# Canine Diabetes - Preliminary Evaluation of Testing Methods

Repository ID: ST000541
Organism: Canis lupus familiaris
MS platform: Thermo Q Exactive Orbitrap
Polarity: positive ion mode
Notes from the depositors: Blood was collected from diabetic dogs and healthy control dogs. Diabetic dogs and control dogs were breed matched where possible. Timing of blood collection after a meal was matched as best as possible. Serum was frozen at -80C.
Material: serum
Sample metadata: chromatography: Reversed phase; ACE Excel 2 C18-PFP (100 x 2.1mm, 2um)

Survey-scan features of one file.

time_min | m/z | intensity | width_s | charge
11.82 | 595.420 | 1.2e5 | 10 | 2
11.82 | 447.821 | 9.3e4 | 9 | 2
11.83 | 89.507 | 8.1e5 | 5 | -
11.83 | 434.321 | 2.9e5 | 9 | 2
11.83 | 378.239 | 1.8e5 | 3 | -
11.83 | 426.341 | 1.1e5 | 6 | 1
11.84 | 573.407 | 1.5e5 | 10 | 2
11.86 | 209.153 | 1.8e5 | 4 | -
11.86 | 73.532 | 1.1e5 | 60 | -
11.86 | 92.503 | 7.6e4 | 19 | -
11.87 | 616.463 | 1.8e5 | 10 | 1
11.87 | 425.808 | 1.0e5 | 10 | 2
11.88 | 214.089 | 2.7e5 | 4 | -
11.88 | 551.394 | 2.2e5 | 10 | 2
11.88 | 188.061 | 1.5e5 | 3 | -
11.88 | 113.070 | 8.8e4 | 139 | -
11.88 | 111.055 | 8.5e4 | 48 | -
11.88 | 265.104 | 7.8e4 | 3 | -
11.88 | 668.468 | 7.6e4 | 10 | -
11.90 | 482.368 | 3.6e5 | 6 | 1
11.90 | 412.308 | 2.0e5 | 11 | 2
11.90 | 223.169 | 1.0e5 | 7 | -
11.90 | 465.341 | 7.9e4 | 5 | -
11.91 | 70.012 | 3.6e5 | 7 | -
11.91 | 403.795 | 8.7e4 | 11 | 2
11.93 | 89.507 | 8.8e5 | 10 | -
11.93 | 529.883 | 1.3e5 | 10 | 2
11.93 | 282.206 | 1.3e5 | 3 | -
11.93 | 542.881 | 8.0e4 | 10 | -
11.93 | 531.859 | 7.8e4 | 10 | -
11.93 | 520.868 | 7.7e4 | 11 | 2
11.94 | 89.008 | 3.2e5 | 12 | -
11.95 | 264.193 | 1.0e5 | 14 | -
11.95 | 242.211 | 1.0e5 | 14 | -
11.96 | 507.368 | 3.1e5 | 11 | 2
11.96 | 529.381 | 2.3e5 | 11 | 1
11.96 | 169.158 | 2.1e5 | 4 | -
11.96 | 572.436 | 1.9e5 | 10 | 1
11.96 | 624.442 | 1.5e5 | 11 | -
11.96 | 646.454 | 1.1e5 | 12 | 2
11.96 | 498.855 | 1.0e5 | 11 | 2
12.01 | 762.555 | 1.3e5 | 11 | 1
12.01 | 487.833 | 9.3e4 | 11 | 2
12.02 | 476.842 | 1.2e5 | 11 | 2
12.02 | 110.989 | 9.9e4 | 37 | -
12.02 | 172.169 | 9.0e4 | 3 | -
12.03 | 624.943 | 9.4e4 | 10 | 2
12.05 | 485.355 | 3.4e5 | 11 | 2
12.05 | 602.428 | 1.8e5 | 11 | 2
12.05 | 718.530 | 1.5e5 | 11 | 1
12.06 | 296.255 | 2.1e5 | 3 | -
12.06 | 528.410 | 1.8e5 | 7 | 1
12.07 | 185.153 | 2.6e5 | 6 | 1
12.07 | 102.061 | 1.8e5 | 42 | -
12.09 | 181.086 | 1.3e5 | 4 | -
12.09 | 209.189 | 1.2e5 | 6 | -
12.09 | 219.137 | 8.5e4 | 3 | -
12.09 | 197.189 | 8.0e4 | 4 | -
12.10 | 463.342 | 3.3e5 | 12 | 2
12.10 | 580.416 | 2.2e5 | 12 | 2
12.10 | 454.829 | 1.2e5 | 11 | 2
12.10 | 571.902 | 8.2e4 | 9 | 2
12.11 | 277.179 | 9.9e5 | 3 | -
12.11 | 230.247 | 5.8e5 | 4 | 1
12.11 | 262.143 | 3.7e5 | 3 | -
12.11 | 276.193 | 1.3e5 | 3 | -
12.11 | 328.211 | 1.1e5 | 2 | -
12.11 | 254.211 | 1.0e5 | 3 | -
12.11 | 156.042 | 9.5e4 | 63 | -
12.13 | 70.012 | 3.5e5 | 10 | -
12.13 | 92.503 | 9.8e4 | 20 | -
12.14 | 558.402 | 2.9e5 | 11 | 2
12.14 | 465.820 | 8.6e4 | 11 | -
12.15 | 674.504 | 1.5e5 | 11 | -
12.15 | 549.889 | 9.6e4 | 11 | 2
12.15 | 675.469 | 9.0e4 | 9 | 2
12.17 | 216.096 | 2.0e5 | 3 | -
12.17 | 333.166 | 1.6e5 | 3 | -
12.17 | 223.169 | 8.4e4 | 4 | -
12.18 | 171.138 | 5.7e5 | 5 | 1
12.18 | 153.127 | 1.8e5 | 4 | -
12.20 | 441.329 | 3.6e5 | 11 | 2
12.20 | 536.390 | 3.4e5 | 10 | 2
12.20 | 186.221 | 2.9e5 | 3 | -
12.20 | 209.153 | 2.5e5 | 5 | 1
12.20 | 227.200 | 1.8e5 | 3 | -
12.20 | 290.268 | 1.5e5 | 3 | -
12.20 | 653.462 | 1.4e5 | 10 | -
12.20 | 527.876 | 1.3e5 | 12 | 2
12.20 | 432.815 | 1.1e5 | 10 | 2
12.20 | 122.071 | 9.8e4 | 113 | -
12.20 | 342.263 | 8.6e4 | 7 | -
12.21 | 631.445 | 1.4e5 | 11 | -
12.21 | 309.168 | 1.2e5 | 3 | -
12.21 | 135.080 | 8.7e4 | 8 | -
12.21 | 538.867 | 7.9e4 | 8 | 2
12.22 | 89.507 | 9.1e5 | 15 | -
12.22 | 70.012 | 3.0e5 | 9 | -
12.22 | 484.383 | 1.2e5 | 7 | 1
12.24 | 82.022 | 2.9e5 | 23 | -
12.24 | 653.964 | 9.8e4 | 13 | -
12.25 | 421.793 | 8.8e4 | 11 | -
12.25 | 820.598 | 8.4e4 | 13 | 1
12.26 | 419.316 | 2.1e5 | 12 | 2
12.26 | 376.201 | 1.7e5 | 6 | 1
12.26 | 630.478 | 1.6e5 | 11 | -
12.26 | 410.802 | 8.9e4 | 11 | 2
12.26 | 516.854 | 8.4e4 | 10 | 2
12.28 | 89.008 | 3.3e5 | 16 | -
12.28 | 514.376 | 3.0e5 | 11 | 2
12.28 | 302.214 | 1.5e5 | 3 | -
12.28 | 102.063 | 1.2e5 | 5 | -
12.28 | 631.951 | 1.0e5 | 12 | 2
12.29 | 540.410 | 2.8e5 | 6 | 1
12.29 | 609.938 | 1.2e5 | 10 | 2
12.31 | 102.006 | 1.8e5 | 27 | -
12.31 | 505.863 | 1.1e5 | 12 | -
12.31 | 111.066 | 7.8e4 | 77 | -
12.33 | 391.304 | 1.8e5 | 3 | -
12.33 | 609.436 | 1.8e5 | 11 | 1
12.33 | 413.285 | 1.8e5 | 3 | -
12.33 | 373.294 | 1.6e5 | 3 | -
12.33 | 483.850 | 1.3e5 | 9 | 2
12.33 | 92.503 | 9.7e4 | 5 | -
12.33 | 494.841 | 7.9e4 | 11 | 2
12.33 | 704.496 | 7.9e4 | 10 | 2
12.35 | 129.127 | 6.2e5 | 3 | -
12.35 | 492.363 | 3.2e5 | 11 | 2
12.35 | 587.422 | 2.2e5 | 11 | 2
12.35 | 183.174 | 1.8e5 | 8 | -
12.35 | 111.116 | 1.7e5 | 3 | -
12.35 | 255.195 | 1.2e5 | 5 | -
12.35 | 776.572 | 1.2e5 | 9 | 1
12.35 | 277.177 | 1.0e5 | 5 | -
12.35 | 475.336 | 7.6e4 | 7 | 2
12.36 | 89.008 | 3.7e5 | 5 | -
12.36 | 329.004 | 2.4e5 | 3 | -
12.36 | 327.007 | 2.3e5 | 3 | -
12.36 | 91.008 | 1.6e5 | 53 | -
12.36 | 578.909 | 8.1e4 | 10 | 2
12.36 | 331.001 | 7.8e4 | 3 | -
12.39 | 468.307 | 1.1e5 | 3 | -
12.39 | 682.484 | 9.2e4 | 12 | 2
12.40 | 354.284 | 7.6e5 | 4 | 1
12.40 | 177.054 | 7.0e5 | 3 | -
12.40 | 223.096 | 6.3e5 | 3 | -
12.40 | 89.008 | 3.7e5 | 7 | -
12.40 | 149.023 | 1.6e5 | 3 | -
12.40 | 92.503 | 1.3e5 | 11 | -
12.40 | 79.018 | 1.1e5 | 39 | -
12.40 | 163.133 | 1.0e5 | 5 | -
12.40 | 359.239 | 1.0e5 | 3 | -
12.42 | 380.255 | 3.3e5 | 3 | -
12.42 | 461.837 | 1.3e5 | 10 | 2
12.42 | 556.897 | 8.6e4 | 12 | 2
12.43 | 272.258 | 1.8e5 | 3 | -
12.43 | 102.061 | 1.5e5 | 37 | -
12.43 | 586.451 | 1.2e5 | 8 | -
12.44 | 191.143 | 6.2e5 | 3 | -
12.44 | 470.350 | 3.2e5 | 10 | 2
12.44 | 660.471 | 1.2e5 | 10 | 2
12.44 | 213.148 | 1.2e5 | 4 | -
12.46 | 565.410 | 2.3e5 | 11 | 2
12.47 | 82.022 | 2.5e5 | 11 | -
12.47 | 288.289 | 1.3e5 | 3 | -
12.47 | 732.546 | 1.1e5 | 11 | 1
12.47 | 94.065 | 8.6e4 | 144 | -
12.47 | 472.827 | 8.5e4 | 12 | -
12.48 | 256.226 | 4.2e5 | 15 | 1
12.48 | 278.208 | 3.4e5 | 15 | 1
12.48 | 638.458 | 1.5e5 | 11 | -
12.48 | 102.063 | 9.9e4 | 12 | -
12.48 | 534.884 | 9.6e4 | 11 | 2
12.48 | 545.875 | 8.6e4 | 7 | 2
12.50 | 110.989 | 1.4e5 | 27 | -
12.50 | 448.838 | 1.2e5 | 11 | -
12.51 | 311.185 | 1.5e5 | 5 | -
12.51 | 200.201 | 1.0e5 | 6 | -
12.51 | 211.169 | 9.3e4 | 20 | -
12.52 | 228.120 | 7.9e5 | 3 | 2
12.52 | 257.619 | 3.0e5 | 3 | -
12.54 | 89.008 | 3.8e5 | 6 | -
12.54 | 448.337 | 2.6e5 | 11 | -
12.54 | 423.295 | 1.8e5 | 3 | -
12.54 | 638.959 | 9.4e4 | 12 | 2
12.54 | 450.815 | 8.9e4 | 10 | 2
12.54 | 439.823 | 8.7e4 | 10 | 2
12.55 | 468.308 | 9.1e5 | 4 | 1
12.55 | 542.323 | 6.6e5 | 3 | 1
12.55 | 543.397 | 2.4e5 | 12 | 2
12.55 | 290.638 | 1.7e5 | 3 | -
12.55 | 91.008 | 1.5e5 | 4 | -
12.55 | 616.945 | 1.2e5 | 8 | 2
12.55 | 502.292 | 1.1e5 | 5 | 1
12.55 | 274.144 | 9.7e4 | 4 | -
12.56 | 209.153 | 7.9e5 | 3 | 1
12.56 | 199.169 | 7.1e5 | 3 | 1
12.56 | 111.116 | 4.2e5 | 3 | -
12.56 | 217.179 | 2.1e5 | 3 | -
12.56 | 512.871 | 1.0e5 | 11 | 2
